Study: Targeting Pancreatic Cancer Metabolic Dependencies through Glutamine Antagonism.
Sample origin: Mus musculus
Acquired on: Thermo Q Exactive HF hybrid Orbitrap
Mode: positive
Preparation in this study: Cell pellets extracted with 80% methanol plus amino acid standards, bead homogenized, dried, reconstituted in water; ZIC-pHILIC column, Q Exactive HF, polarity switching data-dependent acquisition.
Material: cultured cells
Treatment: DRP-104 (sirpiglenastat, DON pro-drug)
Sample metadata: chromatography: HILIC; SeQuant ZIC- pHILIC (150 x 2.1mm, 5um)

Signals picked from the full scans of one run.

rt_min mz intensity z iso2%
2.76 321.1690 7.7e4 - -
2.76 195.0650 7.4e4 - -
2.76 253.1063 7.3e4 - -
2.76 705.5884 7.3e4 - -
2.76 385.2914 6.7e4 - -
2.76 295.2263 6.4e4 - -
2.76 209.1898 6.1e4 - -
2.76 370.2580 5.5e4 - -
2.76 296.2578 5.3e4 - -
2.79 239.1273 2.3e5 - -
2.79 384.2945 2.2e5 - -
2.79 351.2155 1.9e5 - -
2.79 295.1898 1.7e5 - -
2.79 277.1792 1.7e5 - -
2.79 278.2471 1.5e5 - -
2.79 328.2111 1.3e5 - -
2.79 228.2319 1.3e5 - -
2.79 255.1222 1.3e5 - -
2.79 480.3433 1.3e5 - -
2.79 235.1688 8.7e4 - -
2.79 223.1690 7.5e4 - -
2.79 337.2002 7.5e4 - -
2.79 232.1692 6.7e4 - -
2.79 400.2325 6.6e4 - -
2.79 145.1011 6.6e4 - -
2.79 309.2053 6.2e4 - -
2.79 510.3540 5.9e4 - -
2.79 269.2105 5.6e4 - -
2.79 228.1227 5.5e4 - -
2.79 506.3595 5.0e4 - -
2.79 127.1118 4.6e4 - -
2.81 293.1740 1.4e5 - -
2.81 186.1123 1.4e5 - -
2.81 78.0261 1.3e5 - -
2.81 317.2105 9.2e4 - -
2.81 239.1638 8.9e4 - -
2.81 229.0969 8.7e4 - -
2.81 297.1690 8.5e4 - -
2.81 237.1844 7.4e4 - -
2.81 344.2060 7.3e4 - -
2.81 402.2476 7.2e4 - -
2.81 279.1947 6.5e4 - -
2.81 291.1585 6.2e4 - -
2.83 91.0547 2.3e5 - -
2.83 510.3903 2.2e5 - -
2.83 163.0752 1.9e5 - -
2.83 316.1747 1.4e5 - -
2.83 193.1585 1.4e5 - -
2.83 302.1954 1.4e5 - -
2.83 335.2209 1.4e5 - -
2.83 207.1378 1.2e5 - -
2.83 487.6748 1.1e5 - -
2.83 231.1376 1.1e5 - -
2.83 365.1952 1.1e5 - -
2.83 323.1845 9.5e4 - -
2.83 300.1797 9.1e4 - -
2.83 221.1533 8.9e4 - -
2.83 286.1643 8.7e4 - -
2.83 175.1116 8.7e4 - -
2.83 135.1167 8.7e4 - -
2.83 299.1483 7.9e4 - -
2.83 159.1167 7.8e4 - -
2.83 434.3382 7.7e4 - -
2.83 498.3442 7.4e4 - -
2.83 185.1170 6.7e4 - -
2.83 326.2528 6.6e4 - -
2.83 377.2312 5.4e4 - -
2.86 95.0859 2.7e5 - -
2.86 181.0857 2.6e5 - -
2.86 172.1155 2.1e5 - -
2.86 480.3069 1.6e5 - -
2.86 367.2106 1.5e5 - -
2.86 204.0873 1.4e5 - -
2.86 200.2006 1.3e5 - -
2.86 161.0959 1.2e5 - -
2.86 175.1480 1.1e5 - -
2.86 247.1326 1.1e5 - -
2.86 211.1691 1.1e5 - -
2.86 209.1534 1.1e5 - -
2.86 217.1222 9.6e4 - -
2.86 128.0529 8.6e4 - -
2.86 127.0753 8.3e4 - -
2.86 275.1636 8.2e4 - -
2.86 281.1742 7.5e4 - -
2.86 552.4012 7.2e4 - -
2.86 305.1740 6.4e4 - -
2.86 383.2054 6.2e4 - -
2.86 263.1637 5.9e4 - -
2.86 307.1533 5.8e4 - -
2.86 267.1950 5.8e4 - -
2.86 101.0600 5.5e4 - -
2.86 341.0408 5.4e4 - -
2.86 295.1534 5.4e4 - -
2.86 173.1324 5.2e4 - -
2.86 261.1480 4.6e4 - -
2.89 192.1381 2.2e5 - -
2.89 438.2964 2.0e5 - -
2.89 214.1798 1.9e5 - -
2.89 225.1482 1.6e5 - -
2.89 172.1694 1.5e5 - -
2.89 349.2001 1.4e5 - -
2.89 133.1011 1.3e5 - -
2.89 281.1378 1.3e5 - -
2.89 105.0701 1.2e5 - -
2.89 195.1378 1.2e5 - -
2.89 111.0806 1.1e5 - -
2.89 309.1689 1.0e5 - -
2.89 181.1221 1.0e5 - -
2.89 93.0703 1.0e5 - -
2.89 217.1068 8.5e4 - -
2.89 105.0337 6.8e4 - -
2.89 302.1593 5.9e4 - -
2.89 219.1013 5.5e4 - -
2.89 203.1065 5.3e4 - -
2.91 211.0965 1.1e5 - -
2.91 336.2149 9.9e4 - -
2.91 151.0963 9.0e4 - -
2.91 263.1273 7.9e4 - -
2.91 139.1354 7.6e4 - -
2.91 112.0758 7.3e4 - -
2.91 274.1641 7.2e4 - -
2.91 200.1643 6.4e4 - -
2.91 189.1273 6.3e4 - -
2.91 89.0602 6.2e4 - -
2.91 339.1794 6.1e4 - -
2.91 544.3369 5.4e4 - -
2.91 325.1638 5.4e4 - -
2.91 355.2105 4.9e4 - -
2.91 201.1272 4.8e4 - -
2.91 113.0599 4.8e4 - -
2.93 121.9183 1.6e5 - -
2.93 121.9395 1.5e5 - -
2.93 233.1532 1.4e5 - -
2.93 318.1905 1.3e5 - -
2.93 251.1273 1.2e5 - -
2.93 151.1116 1.2e5 - -
2.93 219.1377 1.1e5 - -
2.93 272.1486 7.7e4 - -
2.93 353.1951 7.5e4 - -
2.93 279.0613 7.2e4 - -
2.93 177.0908 7.2e4 - -
2.93 191.1428 6.5e4 - -
2.93 123.1169 6.3e4 - -
2.93 213.0943 6.0e4 - -
2.95 265.1429 2.5e5 - -
2.95 251.1637 2.5e5 - -
2.95 163.1327 2.2e5 - -
2.95 249.1481 1.8e5 - -
2.95 482.3228 1.7e5 - -
2.95 253.1429 1.5e5 - -
2.95 223.1326 1.4e5 - -
2.95 317.1886 1.4e5 - -
2.95 107.0857 1.3e5 - -
2.95 235.1325 1.3e5 - -
2.95 225.1117 1.2e5 - -
2.95 135.0804 1.2e5 - -
2.95 321.1956 1.0e5 - -
2.95 121.1012 9.7e4 - -
2.95 173.1647 6.9e4 - -
2.95 279.0928 6.6e4 - -
2.95 204.1051 6.1e4 - -
2.95 187.1262 6.1e4 - -
2.95 792.6098 5.9e4 - -
2.95 258.1154 5.6e4 - -
2.95 325.2002 5.4e4 - -
2.95 201.1054 5.3e4 - -
2.97 283.1534 2.9e5 - -
2.97 468.3070 2.2e5 - -
2.97 163.1116 1.7e5 - -
2.97 121.9380 1.6e5 - -
2.97 229.1432 1.3e5 - -
2.97 195.1014 1.2e5 - -
2.97 179.1065 1.1e5 - -
2.97 269.1741 8.7e4 - -
2.97 233.1170 8.3e4 - -
2.97 125.0961 7.4e4 - -
2.97 393.2263 6.6e4 - -
2.97 439.3002 5.9e4 - -
2.97 381.1898 5.7e4 - -
2.99 193.1222 2.1e5 - -
2.99 153.0908 2.1e5 - -
2.99 88.0220 1.7e5 - -
2.99 177.1273 1.3e5 - -
2.99 97.0651 1.2e5 - -
2.99 169.1222 1.2e5 - -
2.99 205.1221 1.1e5 - -
2.99 147.1166 9.1e4 - -
2.99 121.9216 5.1e4 - -
3.01 109.0650 2.4e5 - -
3.01 269.1378 1.1e5 - -
3.01 319.2259 1.1e5 - -
3.01 255.1584 9.5e4 - -
3.01 337.2366 8.3e4 - -
3.01 520.3388 6.3e4 - -
3.01 301.2156 6.2e4 - -
3.01 240.1953 5.7e4 - -
3.01 297.1325 4.8e4 - -
3.01 246.1695 4.6e4 - -
3.03 198.1850 2.4e5 - -
3.03 239.0303 2.3e5 - -
